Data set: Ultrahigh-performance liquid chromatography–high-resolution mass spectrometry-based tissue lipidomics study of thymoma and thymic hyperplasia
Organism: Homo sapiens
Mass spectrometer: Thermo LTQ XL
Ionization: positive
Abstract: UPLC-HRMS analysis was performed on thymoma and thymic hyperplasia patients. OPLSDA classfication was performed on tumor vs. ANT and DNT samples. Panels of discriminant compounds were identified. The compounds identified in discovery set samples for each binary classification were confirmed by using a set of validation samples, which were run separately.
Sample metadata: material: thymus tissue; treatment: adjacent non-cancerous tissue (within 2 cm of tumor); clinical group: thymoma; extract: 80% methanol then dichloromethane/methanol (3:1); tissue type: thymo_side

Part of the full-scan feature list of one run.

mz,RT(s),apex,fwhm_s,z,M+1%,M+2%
756.552,486,7.8e4,12,1,28,-
118.086,493,8.2e4,19,-,-,-
594.581,494,4.3e5,12,1,38,4
102.127,494,3.3e5,9,-,-,-
177.033,494,1.1e5,13,-,-,-
102.127,499,3.2e5,10,-,-,-
810.599,499,7.9e4,14,1,41,9
121.122,504,1.1e5,6,-,-,-
102.127,505,2.7e5,5,-,-,-
736.542,506,2.4e5,18,1,45,8
708.511,507,3.4e6,18,1,49,13
680.480,507,1.8e6,13,1,46,10
663.452,507,1.9e5,11,1,36,5
121.122,507,1.1e5,5,-,-,-
744.588,510,1.4e5,14,1,37,-
121.122,511,1.0e5,6,-,-,-
102.127,513,3.0e5,4,-,-,-
177.033,514,1.1e5,30,-,-,-
770.604,514,9.7e4,14,1,42,-
102.127,516,3.2e5,26,-,-,-
174.160,516,8.1e4,30,-,-,-
636.555,519,9.3e4,10,1,29,5
608.523,520,8.3e4,20,1,23,-
113.107,520,8.1e4,36,-,-,-
118.086,520,8.0e4,27,-,-,-
538.518,526,7.0e5,13,1,34,4
583.576,526,2.2e5,12,1,31,4
734.570,529,1.0e7,16,1,45,11
731.608,531,1.4e6,17,1,45,-
734.542,531,7.7e4,13,1,42,11
734.592,531,7.4e4,15,1,44,12
792.551,535,1.1e5,13,1,39,7
733.613,535,7.7e4,16,1,23,-
760.585,540,6.1e6,17,1,47,12
121.122,540,1.2e5,9,-,-,-
102.127,541,2.0e5,8,-,-,-
810.600,543,2.3e6,16,1,52,12
836.614,543,9.8e4,13,1,41,11
634.540,546,7.9e5,14,1,42,5
662.571,547,6.3e5,18,1,44,6
102.127,550,2.6e5,4,-,-,-
177.033,553,1.1e5,29,-,-,-
102.127,554,2.9e5,3,-,-,-
102.127,559,3.1e5,8,-,-,-
177.033,561,1.1e5,14,-,-,-
174.160,561,8.1e4,38,-,-,-
113.107,561,7.7e4,13,-,-,-
118.086,562,7.9e4,12,-,-,-
582.592,566,2.2e5,14,1,32,3
812.614,566,1.1e5,17,1,33,8
537.534,567,1.0e5,13,1,22,4
786.601,570,4.5e6,19,1,49,13
102.127,570,3.1e5,15,-,-,-
102.127,576,2.5e5,4,-,-,-
718.538,578,3.5e5,15,1,35,5
102.127,580,2.4e5,3,-,-,-
121.122,580,1.0e5,4,-,-,-
768.554,581,1.7e6,16,1,49,11
794.567,582,8.5e4,14,1,36,9
102.127,586,2.9e5,5,-,-,-
121.122,587,1.1e5,22,-,-,-
118.086,587,8.0e4,25,-,-,-
177.033,588,1.0e5,22,-,-,-
102.127,592,3.2e5,9,-,-,-
177.033,592,1.1e5,6,-,-,-
733.621,594,1.4e5,16,1,30,5
118.086,596,7.5e4,9,-,-,-
102.127,599,3.2e5,10,-,-,-
640.622,600,1.1e5,12,1,31,6
174.160,600,8.4e4,12,-,-,-
113.107,600,7.9e4,23,-,-,-
118.086,602,8.1e4,11,-,-,-
634.624,604,3.4e5,16,1,42,5
522.595,604,9.5e4,15,-,-,-
589.565,605,1.3e5,13,1,30,4
121.122,609,9.0e4,7,-,-,-
744.553,611,7.9e5,17,1,45,8
684.202,611,5.8e5,16,1,65,49
812.616,612,5.5e5,19,1,49,7
102.127,612,3.1e5,3,-,-,-
748.583,612,1.0e5,16,-,-,-
174.160,612,8.1e4,11,-,-,-
102.127,615,3.0e5,3,-,-,-
177.033,616,1.1e5,23,-,-,-
102.127,617,3.0e5,4,-,-,-
118.086,620,8.1e4,8,-,-,-
102.127,621,3.3e5,5,-,-,-
113.107,621,7.9e4,9,-,-,-
102.127,622,3.2e5,6,-,-,-
177.033,624,1.1e5,15,-,-,-
174.160,624,8.5e4,29,-,-,-
102.127,626,3.3e5,6,-,-,-
720.590,628,4.7e5,21,1,41,6
102.127,628,3.4e5,18,-,-,-
121.122,630,9.4e4,10,-,-,-
747.607,630,8.8e4,21,1,15,3
113.107,632,7.7e4,10,-,-,-
746.605,633,2.3e5,22,-,-,-
121.122,634,9.8e4,10,-,-,-
118.086,635,7.8e4,8,-,-,-
177.033,638,1.1e5,24,-,-,-
596.597,641,2.8e6,19,1,42,8
102.127,641,3.2e5,4,-,-,-
784.583,641,8.5e4,15,1,37,5
121.122,649,1.1e5,18,-,-,-
145.169,652,7.5e4,26,-,-,-
770.569,653,2.1e5,16,1,40,6
118.086,656,8.4e4,8,-,-,-
102.127,659,3.2e5,5,-,-,-
113.107,660,7.7e4,4,-,-,-
102.127,661,3.4e5,5,-,-,-
113.107,663,7.9e4,16,-,-,-
102.127,664,3.4e5,5,-,-,-
622.612,664,2.2e5,17,1,36,-
174.160,665,9.0e4,72,-,-,-
102.127,667,3.4e5,18,-,-,-
177.033,671,1.1e5,15,-,-,-
638.570,677,5.3e5,19,1,41,-
610.540,677,5.2e5,17,1,39,5
177.033,679,1.0e5,12,-,-,-
636.555,686,9.4e5,17,1,44,-
664.587,686,7.7e5,20,1,48,8
102.127,689,3.0e5,4,-,-,-
121.122,690,9.3e4,28,-,-,-
102.127,693,3.1e5,11,-,-,-
762.601,700,1.5e6,21,1,47,10
566.549,700,9.6e4,15,1,25,4
121.122,702,1.0e5,16,-,-,-
118.086,702,7.7e4,12,-,-,-
102.127,704,3.0e5,9,-,-,-
759.638,705,9.1e5,21,1,46,8
121.122,709,1.0e5,15,-,-,-
788.616,711,1.6e6,24,1,50,12
118.086,712,7.7e4,4,-,-,-
811.668,715,3.5e5,22,1,46,7
102.127,720,3.2e5,12,-,-,-
785.652,720,7.7e4,20,-,-,-
121.122,723,9.7e4,7,-,-,-
102.127,726,3.3e5,5,-,-,-
113.107,726,7.5e4,8,-,-,-
177.033,728,1.1e5,26,-,-,-
102.127,730,3.3e5,7,-,-,-
814.630,730,1.0e5,19,1,34,-
118.086,733,8.0e4,8,-,-,-
121.122,734,9.2e4,17,-,-,-
145.169,734,7.9e4,28,1,5,-
102.127,735,3.4e5,12,-,-,-
174.160,735,8.8e4,16,-,-,-
102.127,737,3.3e5,6,-,-,-
646.612,740,8.5e4,17,-,-,-
118.086,742,8.4e4,21,-,-,-
102.127,744,3.5e5,9,-,-,-
174.160,745,8.9e4,27,-,-,-
121.122,752,9.6e4,14,-,-,-
102.127,754,3.5e5,5,-,-,-
113.107,755,8.4e4,41,-,-,-
102.127,756,3.5e5,13,-,-,-
610.623,758,3.2e5,18,1,37,5
565.565,758,1.3e5,17,1,32,4
118.086,760,7.8e4,9,-,-,-
746.569,764,5.8e5,21,1,44,7
118.086,764,8.0e4,7,-,-,-
121.122,765,1.0e5,18,-,-,-
118.086,767,7.5e4,7,-,-,-
113.107,769,7.6e4,7,-,-,-
118.086,772,8.5e4,17,-,-,-
102.127,773,3.4e5,14,-,-,-
177.033,773,1.1e5,26,-,-,-
102.127,775,3.6e5,5,-,-,-
102.127,778,3.5e5,5,-,-,-
174.160,782,9.0e4,29,-,-,-
102.127,783,3.6e5,5,-,-,-
145.169,783,7.7e4,29,-,-,-
118.086,786,8.6e4,20,-,-,-
102.127,788,3.6e5,6,-,-,-
113.107,789,8.0e4,9,-,-,-
102.127,790,3.7e5,5,-,-,-
102.127,794,3.5e5,3,-,-,-
102.127,795,3.5e5,9,-,-,-
102.127,796,3.5e5,7,-,-,-
121.122,796,1.1e5,13,-,-,-
177.033,799,1.1e5,7,-,-,-
102.127,806,3.6e5,14,-,-,-
758.221,806,3.1e5,20,1,70,53
177.033,806,1.0e5,21,-,-,-
118.085,806,8.0e4,5,-,-,-
121.122,807,9.5e4,10,-,-,-
113.107,807,7.8e4,36,-,-,-
118.085,809,7.9e4,7,-,-,-
102.127,814,3.5e5,7,-,-,-
174.160,814,9.1e4,46,-,-,-
102.127,817,3.5e5,6,-,-,-
121.122,820,1.0e5,13,-,-,-
118.085,821,7.9e4,16,-,-,-
102.127,822,3.3e5,5,-,-,-
102.127,824,3.6e5,8,-,-,-
614.570,828,8.1e4,13,1,26,4
118.086,829,8.0e4,23,-,-,-
102.127,830,3.5e5,11,-,-,-
748.620,830,1.3e5,19,1,32,-
612.555,837,3.1e5,11,1,35,3
640.586,837,3.0e5,12,1,38,5
624.628,841,1.4e6,12,1,43,8
121.122,841,1.5e5,6,-,-,-
638.571,842,5.1e5,11,1,41,-
666.602,843,4.3e5,12,1,43,6
102.127,846,3.8e5,6,-,-,-
177.033,846,1.1e5,25,-,-,-
429.404,846,9.8e4,259,1,17,-
578.586,848,2.1e5,9,1,32,5
102.127,850,3.7e5,5,-,-,-
436.341,850,1.2e5,149,-,-,-
102.127,852,3.8e5,7,-,-,-
716.639,855,2.1e5,7,1,32,6
121.122,856,2.0e5,14,-,-,-
813.685,857,5.9e6,10,1,54,15
790.631,860,1.4e5,8,1,38,7
787.670,862,5.2e6,9,1,51,13
647.458,862,2.8e5,8,1,33,6
594.581,862,1.2e5,6,1,23,-
632.632,862,9.0e4,7,1,32,6
646.613,863,3.8e5,8,1,40,3
691.670,863,1.6e5,7,1,34,7
648.628,866,6.0e5,12,1,43,5
121.122,866,2.3e5,10,-,-,-
606.617,866,1.9e5,7,1,31,4
102.127,867,3.3e5,15,-,-,-
620.596,867,1.2e5,7,1,29,3
177.033,868,1.4e5,22,-,-,-
118.086,868,8.4e4,22,-,-,-
102.127,869,3.8e5,6,-,-,-
622.612,870,1.6e5,7,1,34,-
708.612,873,1.4e5,5,1,29,6
810.680,873,1.1e5,6,1,44,8
177.033,876,1.5e5,16,-,-,-
638.655,878,5.4e5,7,1,43,5
593.597,878,3.7e5,7,1,37,4
784.665,878,1.2e5,6,1,38,5
815.699,879,3.2e5,8,1,41,7
832.240,882,3.8e5,5,1,73,58
789.684,882,2.3e5,7,1,35,7
102.127,883,4.0e5,7,-,-,-
132.101,884,8.5e4,66,-,-,-
801.684,886,1.3e6,8,1,52,11
708.510,886,8.6e4,37,1,33,8
642.602,890,3.8e5,7,1,39,5
121.122,890,2.7e5,9,-,-,-
614.571,891,3.8e5,7,1,36,4
640.586,892,1.1e5,6,1,26,-
177.033,893,1.4e5,12,-,-,-
102.127,894,4.0e5,18,-,-,-
632.633,894,2.9e5,6,1,39,5
677.690,895,9.4e4,6,1,30,6
606.617,898,4.2e5,6,1,38,4
121.122,898,3.0e5,12,-,-,-
651.675,898,1.4e5,5,1,30,5
648.628,902,7.9e5,8,1,46,6
841.714,902,1.5e5,7,1,39,8
772.273,902,1.4e5,10,1,53,31
693.686,903,2.4e5,6,1,43,6
815.701,905,4.1e6,7,1,53,15
102.127,906,3.7e5,3,-,-,-
622.612,906,3.5e5,6,1,38,4
667.669,906,8.0e4,6,1,32,5
634.648,907,1.0e5,6,1,29,6
710.627,907,9.3e4,6,1,33,7
736.643,907,9.0e4,7,1,37,6
121.122,908,3.4e5,12,-,-,-
650.643,910,2.2e5,7,1,37,4
102.127,911,4.2e5,5,-,-,-
102.127,913,4.4e5,4,-,-,-
812.696,914,1.5e5,5,1,34,5
177.033,914,1.4e5,11,-,-,-
174.160,915,1.0e5,38,-,-,-
102.127,916,4.5e5,4,-,-,-
817.714,917,1.5e5,6,1,44,8
102.127,918,4.4e5,4,-,-,-
932.789,918,8.4e4,11,1,51,-
636.627,922,7.5e4,5,1,32,6
102.127,923,4.2e5,6,-,-,-
642.602,925,3.9e5,7,1,38,5
121.122,925,3.3e5,6,-,-,-
670.633,925,2.5e5,7,1,34,5
177.033,925,1.4e5,5,-,-,-
846.292,930,2.5e5,7,1,76,57
634.648,930,1.4e5,6,1,32,5
764.675,932,1.9e5,7,1,45,6
736.644,932,1.2e5,6,1,31,-
118.086,932,1.0e5,35,1,4,-
738.659,932,8.0e4,7,1,48,9
121.122,935,3.7e5,14,-,-,-
790.690,935,7.8e4,14,1,40,-
102.127,936,4.6e5,14,-,-,-
650.644,936,2.6e5,6,1,36,4
177.033,936,1.4e5,35,-,-,-
916.794,937,8.3e4,32,-,-,-
816.705,937,7.5e4,10,1,47,11
102.127,941,4.8e5,12,1,6,-
118.086,941,9.8e4,6,-,-,-
842.721,942,1.2e5,6,1,46,-
918.810,944,9.9e4,11,1,53,-
103.111,944,8.6e4,46,-,-,-
132.101,950,9.8e4,59,-,-,-
920.770,951,3.0e5,6,1,56,10
920.311,951,2.9e5,7,1,82,69
892.739,951,2.5e5,6,1,50,26
102.127,953,4.8e5,7,-,-,-
121.122,953,3.6e5,15,-,-,-
118.086,954,1.0e5,15,-,-,-
740.675,954,8.6e4,6,1,36,7
102.127,955,4.7e5,4,-,-,-
766.691,955,2.0e5,6,1,35,6
738.660,955,1.3e5,7,1,39,-
792.707,958,3.9e5,7,1,48,6
764.676,958,3.0e5,7,1,45,-
818.722,960,3.0e5,10,1,41,6
790.692,960,2.5e5,11,1,42,-
844.738,961,5.9e5,7,1,51,9
816.708,961,5.3e5,7,1,56,1
102.127,962,4.4e5,5,-,-,-
102.127,964,4.7e5,11,-,-,-
870.753,965,5.1e5,7,1,47,8
842.724,965,4.8e5,7,1,54,-
121.122,965,3.8e5,11,-,-,-
868.740,968,7.5e5,9,1,57,-
894.755,969,1.8e6,8,1,62,-
922.786,969,1.2e6,8,1,66,18
994.329,969,1.9e5,8,1,87,71
103.111,970,9.9e4,7,-,-,-
121.122,973,4.2e5,10,-,-,-
806.722,973,8.5e4,9,1,35,8
102.127,974,4.9e5,8,-,-,-
102.127,976,4.5e5,4,-,-,-
948.800,977,1.6e5,6,1,54,13
740.675,977,1.0e5,7,1,39,9
103.111,977,9.4e4,9,-,-,-
766.692,979,4.0e5,8,1,43,22
920.770,979,3.1e5,6,1,52,-
177.033,979,1.2e5,21,-,-,-
820.737,980,8.3e5,7,1,41,7
121.122,980,4.3e5,6,-,-,-
818.724,981,1.5e6,8,1,57,-
846.752,981,1.2e6,8,1,46,10
792.708,981,9.2e5,8,1,54,-
844.740,984,2.4e6,8,1,60,-
872.766,984,1.7e6,10,1,40,8
102.757,984,1.1e5,4,-,-,-
896.771,986,6.1e6,8,1,62,-
870.756,986,5.5e6,8,1,60,-
924.801,986,2.2e6,9,1,66,19
102.869,986,8.0e4,8,-,-,-
946.782,987,7.8e4,7,1,65,-
121.122,988,5.4e5,13,-,-,-
118.086,989,1.0e5,24,-,-,-
102.127,991,4.6e5,17,-,-,-
780.706,991,2.2e5,11,1,35,4
808.737,992,1.3e5,10,1,41,9
121.122,993,4.9e5,4,-,-,-
102.127,993,4.7e5,5,-,-,-
858.754,993,2.9e5,6,1,44,28
806.723,993,2.8e5,10,1,42,3
832.738,993,1.5e5,10,1,42,-
884.768,993,1.3e5,6,1,47,-
886.784,993,1.2e5,6,1,50,14
177.033,993,1.1e5,23,1,4,-
834.753,994,1.8e5,8,1,39,8
948.799,994,1.6e5,6,1,57,-
118.086,994,9.2e4,4,1,3,-
922.786,995,8.3e5,6,1,65,-
102.127,995,4.6e5,12,-,-,-
950.815,995,4.3e5,5,1,60,14
118.086,997,9.3e4,17,1,3,-
794.723,999,1.0e6,9,1,52,10
768.706,999,1.6e5,9,1,36,9
100.090,1000,2.2e5,3,-,-,-
846.756,1001,7.0e6,7,1,59,29
820.740,1001,3.3e6,7,1,56,22
872.771,1003,2.3e7,7,1,60,24
898.786,1003,1.4e7,7,1,64,-
100.090,1003,3.9e5,4,-,-,-
100.202,1003,1.6e5,5,-,-,-
102.981,1003,1.3e5,9,-,-,-
926.815,1004,2.3e6,9,1,61,14
121.122,1004,6.4e5,9,-,-,-
121.122,1006,6.8e5,4,-,-,-
877.721,1006,8.1e4,10,1,65,-
102.127,1007,4.5e5,7,-,-,-
782.721,1008,1.4e5,10,1,39,9
103.111,1008,1.3e5,15,-,-,-
132.101,1009,9.1e4,18,-,-,-
860.770,1010,7.3e5,7,1,59,-
888.799,1010,3.4e5,7,1,46,9
950.814,1010,1.7e5,8,1,56,-
924.800,1011,7.7e5,11,1,60,-
834.754,1011,5.7e5,9,1,51,-
102.127,1011,4.9e5,5,1,5,-
808.739,1011,4.9e5,9,1,47,12
886.785,1011,4.2e5,7,1,52,-
836.768,1011,2.7e5,8,1,40,8
914.814,1011,1.5e5,6,1,49,12
